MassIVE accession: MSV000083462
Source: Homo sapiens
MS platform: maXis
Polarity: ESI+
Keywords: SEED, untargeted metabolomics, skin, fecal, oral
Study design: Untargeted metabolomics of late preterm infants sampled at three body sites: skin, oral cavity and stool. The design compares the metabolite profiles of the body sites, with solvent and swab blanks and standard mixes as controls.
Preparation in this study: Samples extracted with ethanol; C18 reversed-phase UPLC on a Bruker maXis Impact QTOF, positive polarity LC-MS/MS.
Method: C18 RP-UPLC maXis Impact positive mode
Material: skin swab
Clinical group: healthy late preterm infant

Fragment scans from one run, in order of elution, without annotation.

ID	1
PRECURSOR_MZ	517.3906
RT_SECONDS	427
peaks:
517.392/1.00
515.390/0.01
515.335/0.01
515.274/0.01
514.318/0.01
407.215/0.01
375.219/0.01
247.222/0.01
245.149/0.01
227.136/0.01
221.146/0.01
177.122/0.02
144.083/0.01
133.090/0.03
121.072/0.01
89.062/0.02
85.104/0.01

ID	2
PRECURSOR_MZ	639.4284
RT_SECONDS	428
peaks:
639.428/1.00
637.451/0.01
637.403/0.04
636.901/0.02
636.445/0.03
636.395/0.03
451.250/0.01
407.220/0.01
341.278/0.02
341.219/0.02
337.118/0.01
305.259/0.01
291.249/0.01
247.216/0.02
221.148/0.01
177.120/0.02
149.104/0.01
144.084/0.02
133.090/0.05
121.069/0.02
89.063/0.02
85.103/0.01

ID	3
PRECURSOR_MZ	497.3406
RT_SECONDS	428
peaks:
497.340/1.00
495.329/0.05
494.832/0.11
494.332/0.09
472.812/0.01
463.265/0.01
451.244/0.01
375.216/0.01
277.110/0.01
261.120/0.01
251.090/0.02
241.226/0.05
209.123/0.01
207.063/0.02
177.119/0.03
133.091/0.07
121.070/0.01
102.072/0.01
89.062/0.05
87.048/0.01

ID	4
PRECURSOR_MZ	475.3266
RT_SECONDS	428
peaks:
475.327/0.40
473.366/1.00
472.820/0.05
472.319/0.09

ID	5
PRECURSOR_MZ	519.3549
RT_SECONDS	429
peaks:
519.354/0.77
517.394/1.00
516.847/0.07
516.345/0.09
133.091/0.03

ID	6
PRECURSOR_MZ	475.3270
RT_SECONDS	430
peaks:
475.326/0.78
473.365/1.00
472.821/0.14
472.316/0.17
133.092/0.04
89.061/0.04

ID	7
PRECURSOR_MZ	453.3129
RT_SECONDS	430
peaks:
453.311/1.00
451.809/0.04
451.308/0.12
450.803/0.28
450.303/0.38
436.362/0.02
429.295/0.02
428.292/0.02
278.116/0.02
277.108/0.03
275.129/0.02
251.090/0.03
251.064/0.02
241.224/0.03
229.169/0.02
205.056/0.02
177.119/0.04
163.034/0.02
135.123/0.02
133.090/0.07
89.064/0.05
71.087/0.02

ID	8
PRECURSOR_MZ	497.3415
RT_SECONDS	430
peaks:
497.339/1.00
495.833/0.01
495.335/0.05
494.832/0.09
494.332/0.15
472.314/0.02
396.256/0.01
289.174/0.01
277.112/0.01
251.089/0.01
241.226/0.02
240.119/0.01
221.146/0.02
207.066/0.01
177.120/0.03
155.107/0.01
144.086/0.01
133.092/0.04
121.067/0.01
113.138/0.01
89.062/0.03

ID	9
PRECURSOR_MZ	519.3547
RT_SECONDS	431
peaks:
519.354/1.00
517.848/0.02
517.392/0.65
516.847/0.08
516.345/0.11
177.120/0.03
133.091/0.04
89.062/0.05

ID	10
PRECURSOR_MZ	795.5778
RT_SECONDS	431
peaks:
795.578/1.00
793.562/0.03
133.091/0.01

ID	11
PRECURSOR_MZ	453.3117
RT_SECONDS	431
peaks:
453.312/1.00
451.307/0.14
450.804/0.35
450.303/0.40
428.786/0.03
428.284/0.03
375.215/0.02
371.228/0.02
353.215/0.02
277.103/0.04
251.088/0.03
249.126/0.02
241.228/0.02
233.084/0.03
218.110/0.02
207.063/0.04
187.154/0.02
177.119/0.03
133.092/0.08
91.057/0.02
89.062/0.09
73.032/0.02

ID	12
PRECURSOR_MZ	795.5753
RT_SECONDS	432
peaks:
795.576/1.00
793.560/0.02
133.091/0.01

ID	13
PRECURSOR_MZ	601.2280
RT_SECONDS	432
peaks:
601.228/1.00
599.378/0.02
598.408/0.01
480.188/0.03
479.186/0.12
409.143/0.01
382.114/0.05
381.109/0.22
365.149/0.01
261.122/0.01
234.092/0.02
233.088/0.15
177.121/0.01
163.083/0.01
149.062/0.01
133.091/0.04
89.061/0.02

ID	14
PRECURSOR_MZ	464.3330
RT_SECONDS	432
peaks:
461.309/0.35
433.210/0.46
419.239/0.17
377.212/0.18
375.212/0.37
371.228/0.14
337.183/0.21
333.200/0.41
318.217/0.30
289.177/0.21
283.186/0.17
221.146/0.14
177.118/0.29
166.098/0.16
145.106/0.15
144.079/0.17
133.090/1.00
111.123/0.14
109.106/0.16
89.064/0.51
87.046/0.18
81.073/0.14

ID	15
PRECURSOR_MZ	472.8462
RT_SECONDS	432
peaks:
471.307/0.57
470.316/0.22
450.301/0.43
427.342/0.47
419.244/0.28
409.327/0.24
381.336/0.23
371.227/0.25
333.200/0.38
331.184/0.21
289.173/0.27
277.114/0.39
262.134/0.31
239.063/0.48
221.151/0.22
221.053/0.31
207.059/0.22
177.120/0.57
154.092/0.44
133.090/1.00
102.071/0.24
89.062/0.52

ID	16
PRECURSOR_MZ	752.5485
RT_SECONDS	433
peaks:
752.550/1.00
750.531/0.01
749.529/0.03

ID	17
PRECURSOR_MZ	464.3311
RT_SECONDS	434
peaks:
461.299/0.16
439.283/0.14
434.214/0.11
419.243/0.20
337.171/0.15
333.202/0.25
318.722/0.10
318.218/0.15
283.184/0.16
251.094/0.12
240.119/0.10
239.159/0.12
233.077/0.12
227.111/0.12
207.066/0.10
199.106/0.15
177.116/0.30
133.090/1.00
107.085/0.11
102.073/0.18
89.062/0.86
85.103/0.17

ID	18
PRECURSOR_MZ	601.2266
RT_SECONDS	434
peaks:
601.227/1.00
599.512/0.01
599.377/0.03
598.510/0.02
598.406/0.01
553.440/0.01
480.185/0.03
479.185/0.11
428.283/0.01
382.110/0.05
381.109/0.23
365.149/0.01
362.247/0.02
261.116/0.01
234.092/0.02
233.087/0.22
177.118/0.04
134.093/0.01
133.090/0.11
121.068/0.01
89.062/0.05
71.088/0.01

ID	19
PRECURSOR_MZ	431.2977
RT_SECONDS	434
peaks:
431.296/0.30
429.334/1.00
428.789/0.31
428.286/0.29
406.274/0.06
277.106/0.03
251.093/0.05
133.088/0.06
89.063/0.04

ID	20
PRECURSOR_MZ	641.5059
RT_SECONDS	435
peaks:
641.503/0.06
639.431/0.35
638.440/0.04
459.297/0.07
443.371/0.05
415.268/0.04
362.746/0.05
340.227/0.04
315.301/0.05
221.144/0.10
183.219/0.05
178.124/0.05
177.119/0.43
175.105/0.05
134.092/0.07
133.091/1.00
131.074/0.06
127.152/0.05
117.095/0.06
111.120/0.05
89.062/0.44
85.103/0.08

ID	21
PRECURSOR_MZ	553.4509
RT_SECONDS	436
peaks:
551.374/1.00
509.419/0.07
406.769/0.04
371.242/0.09
333.202/0.05
318.218/0.04
289.175/0.05
283.186/0.04
221.145/0.04
177.119/0.40
135.099/0.04
134.095/0.09
133.090/0.82
127.152/0.04
117.095/0.05
113.142/0.04
111.121/0.04
107.074/0.04
90.066/0.04
89.062/0.54
85.104/0.13
71.087/0.06

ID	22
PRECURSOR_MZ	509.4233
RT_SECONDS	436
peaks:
507.348/1.00
433.211/0.03
377.227/0.04
375.212/0.05
362.248/0.05
333.204/0.07
327.213/0.04
283.187/0.05
274.191/0.06
239.159/0.04
221.147/0.03
178.124/0.04
177.118/0.26
144.084/0.04
134.093/0.05
133.091/0.50
117.096/0.06
113.135/0.05
89.062/0.55
85.104/0.15
71.087/0.09

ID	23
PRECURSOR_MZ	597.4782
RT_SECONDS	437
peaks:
595.396/0.18
553.451/0.04
479.186/0.07
415.270/0.11
381.112/0.10
371.247/0.05
362.248/0.05
340.230/0.04
233.084/0.05
227.245/0.04
221.147/0.06
183.219/0.06
177.118/0.45
134.095/0.07
133.091/1.00
127.152/0.04
117.096/0.06
113.136/0.05
99.120/0.06
89.062/0.51
85.103/0.13
71.088/0.05

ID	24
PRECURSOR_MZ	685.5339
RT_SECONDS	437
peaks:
685.536/0.07
683.459/0.15
682.415/0.05
503.325/0.07
340.229/0.05
315.302/0.08
271.274/0.08
227.247/0.05
221.144/0.13
183.218/0.06
178.126/0.06
177.119/0.48
134.094/0.05
133.090/1.00
131.075/0.09
127.152/0.08
117.096/0.09
113.136/0.10
99.120/0.05
89.062/0.53
85.104/0.08
71.087/0.05

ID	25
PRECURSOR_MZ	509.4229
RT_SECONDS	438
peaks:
507.348/0.39
419.241/0.05
399.291/0.04
377.223/0.05
371.252/0.04
333.199/0.09
327.214/0.07
296.204/0.05
289.175/0.12
283.186/0.05
274.189/0.06
221.146/0.04
177.118/0.43
144.082/0.13
134.093/0.08
133.090/1.00
117.096/0.05
111.121/0.07
97.104/0.05
89.062/0.61
85.104/0.25
71.087/0.06

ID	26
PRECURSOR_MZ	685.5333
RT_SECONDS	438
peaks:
685.532/0.05
683.454/0.07
682.474/0.04
651.392/0.04
503.327/0.05
406.274/0.04
362.243/0.05
355.292/0.06
315.300/0.04
271.274/0.07
221.145/0.10
183.216/0.09
177.119/0.36
134.093/0.06
133.090/1.00
127.151/0.06
113.133/0.04
111.120/0.04
99.118/0.04
90.066/0.04
89.062/0.45
85.103/0.07

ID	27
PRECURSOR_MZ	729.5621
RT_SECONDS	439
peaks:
729.568/0.04
727.479/0.05
726.501/0.07
695.429/0.04
663.496/0.04
547.352/0.04
459.315/0.05
315.303/0.06
271.271/0.04
221.145/0.13
183.217/0.14
178.123/0.05
177.118/0.44
175.101/0.07
134.093/0.08
133.090/1.00
131.075/0.04
127.152/0.08
117.095/0.06
113.135/0.08
89.062/0.35
85.102/0.07

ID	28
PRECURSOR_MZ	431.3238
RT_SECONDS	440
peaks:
429.334/1.00
428.788/0.10
428.286/0.10

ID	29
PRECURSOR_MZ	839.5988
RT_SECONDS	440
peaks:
839.600/1.00
177.119/0.01
133.090/0.01

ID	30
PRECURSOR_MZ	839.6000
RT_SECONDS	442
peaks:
839.600/1.00
835.647/0.01
133.090/0.01

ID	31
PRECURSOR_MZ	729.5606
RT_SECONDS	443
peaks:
729.565/0.04
726.495/0.05
547.347/0.05
315.299/0.05
271.272/0.08
227.245/0.06
227.138/0.04
221.147/0.11
183.215/0.11
178.124/0.05
177.119/0.45
175.101/0.06
134.095/0.05
133.090/1.00
131.075/0.05
127.153/0.07
117.094/0.10
113.137/0.07
99.119/0.06
89.062/0.51
87.046/0.09
85.103/0.09

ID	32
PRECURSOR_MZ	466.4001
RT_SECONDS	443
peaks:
464.326/0.04
463.329/0.12
450.383/0.08
377.230/0.05
333.201/0.09
318.718/0.07
318.215/0.11
296.201/0.04
289.170/0.05
284.187/0.05
283.190/0.16
239.158/0.15
195.127/0.08
177.118/0.27
135.125/0.04
134.094/0.10
133.090/1.00
113.135/0.05
111.120/0.07
89.062/0.76
87.046/0.05
85.104/0.23

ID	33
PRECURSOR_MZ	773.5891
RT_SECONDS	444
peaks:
773.586/0.07
770.528/0.07
739.457/0.08
707.521/0.05
315.299/0.07
271.273/0.08
265.176/0.05
227.244/0.07
221.147/0.09
184.219/0.05
183.218/0.24
177.119/0.48
175.103/0.06
161.123/0.05
134.094/0.09
133.090/1.00
127.153/0.09
117.096/0.07
113.135/0.05
89.062/0.33
87.046/0.05
85.103/0.08

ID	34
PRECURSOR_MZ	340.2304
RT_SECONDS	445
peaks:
340.232/1.00
321.134/0.11
318.218/0.12
303.128/0.03
298.285/0.10
277.106/0.17
251.089/0.21
249.123/0.07
233.077/0.14
227.112/0.06
225.073/0.04
207.063/0.17
205.097/0.07
189.052/0.07
183.085/0.08
181.042/0.06
163.081/0.16
163.034/0.06
161.071/0.10
148.064/0.04
139.054/0.04
105.038/0.11

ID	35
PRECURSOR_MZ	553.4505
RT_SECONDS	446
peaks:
550.378/0.03
371.242/0.07
340.733/0.13
340.232/0.27
327.213/0.05
318.216/0.06
271.273/0.05
221.145/0.06
183.217/0.07
177.118/0.34
175.106/0.04
134.095/0.10
133.090/1.00
127.151/0.04
117.095/0.04
113.136/0.06
90.066/0.05
89.062/0.72
85.104/0.14
71.087/0.05

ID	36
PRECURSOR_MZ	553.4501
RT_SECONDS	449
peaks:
551.375/0.04
509.419/0.05
371.240/0.13
341.231/0.06
340.735/0.12
340.230/0.36
327.212/0.06
318.222/0.05
296.203/0.10
271.275/0.05
221.146/0.07
183.218/0.15
177.118/0.55
141.168/0.05
134.094/0.07
133.090/1.00
127.151/0.04
113.137/0.06
90.066/0.05
89.062/0.78
85.103/0.18
71.088/0.06

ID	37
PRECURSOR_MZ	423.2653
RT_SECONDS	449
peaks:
237.061/0.04
199.007/0.17
181.999/0.05
180.996/1.00
162.985/0.36
153.000/0.51
134.988/0.10

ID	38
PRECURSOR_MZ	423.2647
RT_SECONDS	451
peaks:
237.060/0.04
199.007/0.15
181.999/0.05
180.996/1.00
162.984/0.36
153.000/0.50
134.988/0.11
133.090/0.04
89.062/0.04

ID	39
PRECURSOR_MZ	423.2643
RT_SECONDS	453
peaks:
237.061/0.04
199.007/0.17
181.999/0.04
180.995/1.00
162.984/0.36
153.000/0.52
134.988/0.10
89.062/0.04

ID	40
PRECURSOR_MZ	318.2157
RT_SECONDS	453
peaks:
318.216/1.00
296.205/0.12
277.103/0.23
251.088/0.27
234.081/0.05
233.078/0.17
227.114/0.10
207.060/0.31
205.098/0.11
189.048/0.07
183.081/0.10
181.045/0.14
163.032/0.11
161.070/0.13
150.068/0.20
149.065/0.27
148.061/0.04
145.022/0.06
139.054/0.06
137.017/0.05
106.041/0.05
105.037/0.11

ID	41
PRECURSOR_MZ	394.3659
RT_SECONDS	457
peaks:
391.765/0.12
377.335/0.16
295.082/0.11
251.057/0.13
233.076/0.10
195.128/1.00
177.120/0.24
155.016/0.13
151.100/0.20
134.093/0.12
133.090/0.58
107.073/0.11
89.060/0.48

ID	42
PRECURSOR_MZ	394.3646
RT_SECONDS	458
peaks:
391.768/0.11
377.332/0.12
230.158/0.11
207.022/0.13
195.128/1.00
177.121/0.20
155.012/0.12
151.098/0.37
133.090/0.89
109.103/0.13
107.073/0.15
89.062/0.83
85.104/0.21
71.088/0.14

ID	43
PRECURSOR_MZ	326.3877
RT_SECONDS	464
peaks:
326.387/1.00
187.230/0.03
186.227/0.21
184.210/0.02

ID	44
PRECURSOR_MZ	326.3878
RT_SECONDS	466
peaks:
326.388/1.00
187.230/0.02
186.227/0.20
184.213/0.02
109.103/0.01

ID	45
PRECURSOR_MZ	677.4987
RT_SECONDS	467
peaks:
677.499/1.00
675.480/0.01
366.153/0.05
365.146/0.19
338.118/0.02
337.115/0.10

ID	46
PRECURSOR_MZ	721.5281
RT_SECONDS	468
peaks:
721.528/1.00
719.461/0.04
718.499/0.01
718.431/0.01
409.282/0.01
337.115/0.02

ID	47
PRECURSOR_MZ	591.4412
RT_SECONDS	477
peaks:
591.449/0.03
589.443/0.34
429.384/0.04
413.380/0.05
412.376/0.33
411.373/1.00

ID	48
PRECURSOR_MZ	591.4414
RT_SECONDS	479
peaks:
591.448/0.04
589.443/0.41
429.382/0.03
413.376/0.04
412.377/0.29
411.372/1.00

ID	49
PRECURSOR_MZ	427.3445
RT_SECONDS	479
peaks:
427.347/1.00
425.355/0.04
409.362/0.04
382.329/0.06
381.328/0.19
340.286/0.10
273.226/0.05
161.101/0.03
135.081/0.04

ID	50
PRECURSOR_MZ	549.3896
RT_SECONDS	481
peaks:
549.389/1.00
547.419/0.06
547.379/0.09
547.314/0.02
546.421/0.23
381.185/0.01
338.115/0.02
337.114/0.08
233.085/0.02
171.066/0.01

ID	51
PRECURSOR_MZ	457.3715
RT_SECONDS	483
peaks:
455.363/1.00
455.291/0.05
440.372/0.09
439.370/0.25
437.353/0.17
423.374/0.05
422.359/0.25
421.357/0.58
403.345/0.05
245.230/0.04
227.145/0.05
215.148/0.05
189.169/0.09
187.152/0.05
175.155/0.08
149.135/0.08
149.061/0.04
147.121/0.05
135.121/0.06
125.099/0.06
121.103/0.04
109.104/0.06

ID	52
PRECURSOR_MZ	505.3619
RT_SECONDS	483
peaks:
505.363/1.00
503.397/0.15
503.356/0.05
502.391/0.60
337.174/0.02

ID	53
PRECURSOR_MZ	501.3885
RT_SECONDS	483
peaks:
501.388/1.00
499.355/0.01
498.283/0.01
483.316/0.01

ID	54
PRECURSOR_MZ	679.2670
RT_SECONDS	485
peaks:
677.497/0.61
514.423/0.05
367.151/0.05
366.148/0.24
365.145/1.00
338.117/0.09
337.113/0.44

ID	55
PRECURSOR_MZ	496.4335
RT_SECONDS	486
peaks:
494.345/0.52
493.341/1.00
441.224/0.20
439.203/0.17
366.204/0.13
365.203/0.38
133.091/0.20
89.061/0.15

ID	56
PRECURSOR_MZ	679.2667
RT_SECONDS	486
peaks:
677.497/0.79
514.426/0.04
367.150/0.03
366.148/0.20
365.145/1.00
338.116/0.11
337.113/0.46

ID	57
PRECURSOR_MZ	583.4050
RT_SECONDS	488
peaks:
583.406/1.00
581.466/0.02
581.387/0.03
580.376/0.04
337.118/0.02
267.161/0.03
133.088/0.04
117.089/0.02

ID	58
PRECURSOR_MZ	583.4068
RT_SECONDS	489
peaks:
583.406/1.00
581.378/0.05
580.395/0.03
483.378/0.02
133.086/0.03

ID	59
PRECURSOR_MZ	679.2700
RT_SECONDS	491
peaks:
677.480/0.04
367.151/0.04
366.149/0.23
365.144/1.00
338.117/0.11
337.112/0.47

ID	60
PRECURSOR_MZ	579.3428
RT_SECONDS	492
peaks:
449.205/0.06
393.139/0.06
375.131/0.06
337.078/0.03
319.065/0.17
293.122/0.04
291.072/0.04
281.012/0.04
264.004/0.10
263.001/1.00
244.991/0.22
237.058/0.11
236.008/0.03
235.006/0.37
219.010/0.09
216.995/0.08
199.005/0.07
180.994/0.47
162.983/0.08
152.997/0.07

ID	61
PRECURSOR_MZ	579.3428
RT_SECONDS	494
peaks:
449.202/0.07
393.139/0.05
375.130/0.05
337.076/0.04
319.066/0.14
293.123/0.04
291.069/0.04
281.012/0.04
275.075/0.03
264.004/0.10
263.001/1.00
244.990/0.19
237.059/0.07
235.006/0.38
219.010/0.08
216.995/0.08
199.005/0.11
191.015/0.04
180.994/0.48
162.983/0.09
152.998/0.06

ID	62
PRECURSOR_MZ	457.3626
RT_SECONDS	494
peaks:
457.362/1.00
455.353/0.04
437.346/0.03
423.313/0.02
199.028/0.10
197.014/0.04
171.034/0.04
149.064/0.03
147.082/0.02
127.041/0.04

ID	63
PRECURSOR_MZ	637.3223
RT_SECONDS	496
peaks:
637.318/0.39
583.262/0.05
582.260/0.28
581.256/1.00
526.198/0.08
525.193/0.34
469.126/0.05
394.098/0.04
393.096/0.30
337.113/0.03
337.032/0.23
325.205/0.05
239.054/0.04
147.120/0.04
